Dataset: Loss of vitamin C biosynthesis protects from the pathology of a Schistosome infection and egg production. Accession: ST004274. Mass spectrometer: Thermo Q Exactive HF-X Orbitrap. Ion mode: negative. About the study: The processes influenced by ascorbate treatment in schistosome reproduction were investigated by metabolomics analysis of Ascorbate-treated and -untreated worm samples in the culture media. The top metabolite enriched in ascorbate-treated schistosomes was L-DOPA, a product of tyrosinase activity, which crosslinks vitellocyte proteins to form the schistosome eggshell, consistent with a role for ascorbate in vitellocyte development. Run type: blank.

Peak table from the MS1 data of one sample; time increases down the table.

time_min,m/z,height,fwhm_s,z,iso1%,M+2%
5.43,448.891,4.9e5,13,-,-,-
5.43,348.871,4.4e5,13,-,-,-
5.43,582.835,4.2e5,11,-,-,-
5.43,234.976,2.9e5,18,-,-,-
5.43,566.861,2.4e5,10,-,-,-
5.43,199.072,1.5e5,14,-,-,-
5.43,214.955,1.4e5,14,-,-,-
5.43,212.893,8.4e4,7,-,-,-
5.45,464.865,7.4e5,13,-,-,-
5.45,171.027,6.4e5,14,-,-,-
5.45,115.021,6.1e5,11,-,-,-
5.45,192.958,4.3e5,15,-,-,-
5.45,295.061,3.8e5,10,-,-,-
5.45,598.808,3.5e5,10,-,-,-
5.45,340.877,3.5e5,11,-,-,-
5.45,442.874,3.2e5,10,-,-,-
5.45,480.839,3.0e5,13,-,-,-
5.45,206.995,3.0e5,13,-,-,-
5.45,275.018,2.9e5,13,-,-,-
5.45,350.867,2.9e5,10,-,-,-
5.45,140.985,2.0e5,29,-,-,-
5.45,268.997,1.9e5,18,-,-,-
5.45,218.006,1.5e5,36,-,-,-
5.45,143.021,1.4e5,64,-,-,-
5.45,153.031,1.2e5,47,-,-,-
5.45,362.869,1.1e5,11,-,-,-
5.46,176.984,1.2e6,16,-,-,-
5.46,194.906,3.5e5,13,-,-,-
5.46,332.917,2.2e5,10,-,-,-
5.46,156.994,2.0e5,7,-,-,-
5.46,230.923,1.9e5,13,-,-,-
5.46,247.014,1.6e5,13,-,-,-
5.46,181.072,1.6e5,17,-,-,-
5.46,300.494,1.4e5,9,-,-,-
5.46,283.353,1.2e5,36,-,-,-
5.46,210.959,1.0e5,11,-,-,-
5.48,308.927,1.2e6,11,1,17,-
5.48,330.921,1.1e6,13,-,-,-
5.48,89.023,1.0e6,17,-,-,-
5.48,89.040,9.0e5,8,-,-,-
5.48,81.953,8.8e5,14,-,-,-
5.48,346.895,6.0e5,13,-,-,-
5.48,89.026,5.4e5,5,-,-,-
5.48,89.022,5.0e5,6,-,-,-
5.48,428.893,2.5e5,9,-,-,-
5.48,288.937,1.8e5,13,-,-,-
5.48,156.981,1.7e5,15,-,-,-
5.48,272.960,1.7e5,13,-,-,-
5.48,218.043,1.7e5,12,-,-,-
5.48,191.968,1.4e5,11,-,-,-
5.48,77.878,1.3e5,18,-,-,-
5.48,77.890,1.1e5,31,-,-,-
5.50,324.904,9.5e5,10,-,-,-
5.50,89.026,7.3e5,5,-,-,-
5.50,225.438,4.2e5,13,-,-,-
5.50,95.225,2.9e5,9,-,-,-
5.50,96.959,2.6e5,13,-,-,-
5.50,96.994,2.5e5,13,-,-,-
5.50,94.737,2.4e5,9,-,-,-
5.50,300.491,1.9e5,16,-,-,-
5.50,81.962,1.8e5,7,-,-,-
5.50,213.186,1.7e5,24,-,-,-
5.50,136.048,1.6e5,14,-,-,-
5.50,77.833,1.3e5,18,-,-,-
5.52,242.967,5.1e5,44,-,-,-
5.52,268.946,4.8e5,9,-,-,-
5.52,236.993,4.3e5,13,-,-,-
5.52,306.069,4.0e5,13,-,-,-
5.52,230.920,2.9e5,8,-,-,-
5.52,255.239,1.7e5,8,-,-,-
5.52,406.903,1.7e5,9,-,-,-
5.52,126.031,1.3e5,26,-,-,-
5.52,271.228,1.3e5,10,-,-,-
5.54,252.970,3.1e5,11,-,-,-
5.54,80.957,2.0e5,11,-,-,-
5.54,155.071,9.6e4,23,-,-,-
5.56,307.112,1.7e6,10,1,22,-
5.56,447.090,1.7e6,9,1,20,-
5.56,473.031,5.8e5,5,-,-,-
5.56,92.051,5.6e5,8,-,-,-
5.56,490.981,3.8e5,9,-,-,-
5.56,202.026,3.8e5,39,-,-,-
5.56,244.965,3.6e5,15,-,-,-
5.56,467.014,3.0e5,9,-,-,-
5.56,451.037,2.7e5,9,-,-,-
5.56,185.155,1.8e5,25,-,-,-
5.56,451.050,1.7e5,6,-,-,-
5.56,150.040,1.5e5,10,-,-,-
5.58,325.071,8.9e5,8,-,-,-
5.58,229.135,8.5e5,9,-,-,-
5.58,240.970,8.1e5,52,-,-,-
5.58,103.040,6.5e5,31,-,-,-
5.58,136.070,3.1e5,12,-,-,-
5.58,136.037,2.4e5,9,-,-,-
5.58,202.029,1.9e5,32,-,-,-
5.58,156.994,1.4e5,8,-,-,-
5.58,130.115,1.3e5,16,-,-,-
5.60,371.035,1.4e6,7,-,-,-
5.60,237.084,1.3e6,6,-,-,-
5.60,237.097,6.4e5,8,-,-,-
5.60,335.069,5.2e5,10,-,-,-
5.60,269.212,4.3e5,76,-,-,-
5.60,281.099,2.4e5,15,-,-,-
5.60,615.142,2.2e5,7,-,-,-
5.60,204.086,1.7e5,17,-,-,-
5.60,218.007,1.6e5,9,-,-,-
5.60,156.067,1.3e5,12,-,-,-
5.62,319.095,1.6e6,10,-,-,-
5.62,311.056,3.6e5,11,-,-,-
5.62,631.116,2.5e5,6,-,-,-
5.62,247.014,2.0e5,7,-,-,-
5.62,224.024,1.9e5,6,-,-,-
5.64,237.025,1.7e6,8,-,-,-
5.64,127.001,6.2e5,10,-,-,-
5.64,174.827,5.2e5,8,-,-,-
5.64,176.826,3.2e5,7,-,-,-
5.64,395.081,2.2e5,7,-,-,-
5.64,119.011,1.8e5,26,-,-,-
5.64,142.975,1.6e5,10,-,-,-
5.64,213.150,1.4e5,25,-,-,-
5.64,255.159,1.2e5,43,-,-,-
5.64,326.111,1.1e5,28,-,-,-
5.65,237.084,1.5e6,7,-,-,-
5.65,172.832,6.8e5,7,-,-,-
5.65,171.103,6.0e5,246,-,-,-
5.65,259.074,3.4e5,11,-,-,-
5.65,285.271,2.2e5,85,-,-,-
5.65,173.830,2.1e5,11,-,-,-
5.65,735.257,1.8e5,7,-,-,-
5.65,210.038,8.3e4,7,-,-,-
5.67,160.842,1.2e6,8,-,-,-
5.67,162.839,1.1e6,8,-,-,-
5.67,174.829,1.1e6,7,-,-,-
5.67,195.811,1.0e6,7,-,-,-
5.67,199.805,5.4e5,7,-,-,-
5.67,164.836,3.5e5,8,-,-,-
5.67,773.227,3.4e5,6,-,-,-
5.67,237.079,3.4e5,12,-,-,-
5.67,757.254,3.1e5,11,-,-,-
5.67,237.105,2.6e5,7,-,-,-
5.67,109.041,1.9e5,17,-,-,-
5.69,203.083,1.4e6,27,-,-,-
5.69,136.011,1.1e5,15,-,-,-
5.69,99.045,9.3e4,7,-,-,-
5.71,238.089,1.5e6,9,-,-,-
5.71,238.091,1.3e6,12,-,-,-
5.71,389.125,3.4e5,7,-,-,-
5.71,238.025,2.1e5,8,-,-,-
5.71,174.934,2.1e5,11,-,-,-
5.71,142.999,1.8e5,17,-,-,-
5.71,299.092,1.8e5,8,-,-,-
5.71,208.986,1.6e5,18,-,-,-
5.71,119.059,1.5e5,24,-,-,-
5.71,93.973,1.5e5,7,-,-,-
5.71,137.967,1.3e5,69,-,-,-
5.71,271.228,1.1e5,18,-,-,-
5.71,159.030,1.1e5,9,-,-,-
5.71,113.061,1.0e5,46,-,-,-
5.71,77.856,6.6e4,9,-,-,-
5.73,197.808,9.1e5,5,-,-,-
5.73,134.865,4.8e5,23,-,-,-
5.73,149.045,3.5e5,7,-,-,-
5.73,125.900,3.4e5,15,-,-,-
5.73,297.244,3.3e5,34,-,-,-
5.73,134.866,3.2e5,9,-,-,-
5.73,145.062,2.7e5,16,-,-,-
5.73,166.009,2.6e5,8,-,-,-
5.73,238.099,2.4e5,11,-,-,-
5.73,315.120,2.1e5,11,-,-,-
5.73,199.134,2.1e5,38,-,-,-
5.73,236.134,1.8e5,5,-,-,-
5.73,239.084,1.7e5,8,-,-,-
5.73,99.020,1.2e5,23,-,-,-
5.75,197.040,1.2e6,5,-,-,-
5.75,75.009,1.1e6,8,-,-,-
5.75,102.020,1.0e6,7,-,-,-
5.75,189.041,9.6e5,5,-,-,-
5.75,453.166,8.9e5,7,-,-,-
5.75,185.057,8.8e5,8,-,-,-
5.75,191.020,7.8e5,6,-,-,-
5.75,224.093,7.0e5,6,-,-,-
5.75,124.991,6.7e5,6,-,-,-
5.75,134.036,6.5e5,7,-,-,-
5.75,129.019,6.4e5,21,-,-,-
5.75,448.179,5.5e5,8,-,-,-
5.75,146.046,4.2e5,5,-,-,-
5.75,140.986,4.0e5,8,-,-,-
5.75,139.007,3.9e5,6,-,-,-
5.75,114.020,3.2e5,11,-,-,-
5.75,145.014,3.1e5,5,-,-,-
5.75,370.162,3.0e5,6,-,-,-
5.75,136.863,3.0e5,8,-,-,-
5.75,139.982,2.4e5,5,-,-,-
5.75,158.082,1.9e5,24,-,-,-
5.75,239.060,1.9e5,23,-,-,-
5.75,219.099,1.8e5,10,-,-,-
5.75,126.020,1.8e5,19,-,-,-
5.75,483.213,1.1e5,6,-,-,-
5.75,152.002,1.1e5,10,-,-,-
5.75,118.969,1.0e5,18,-,-,-
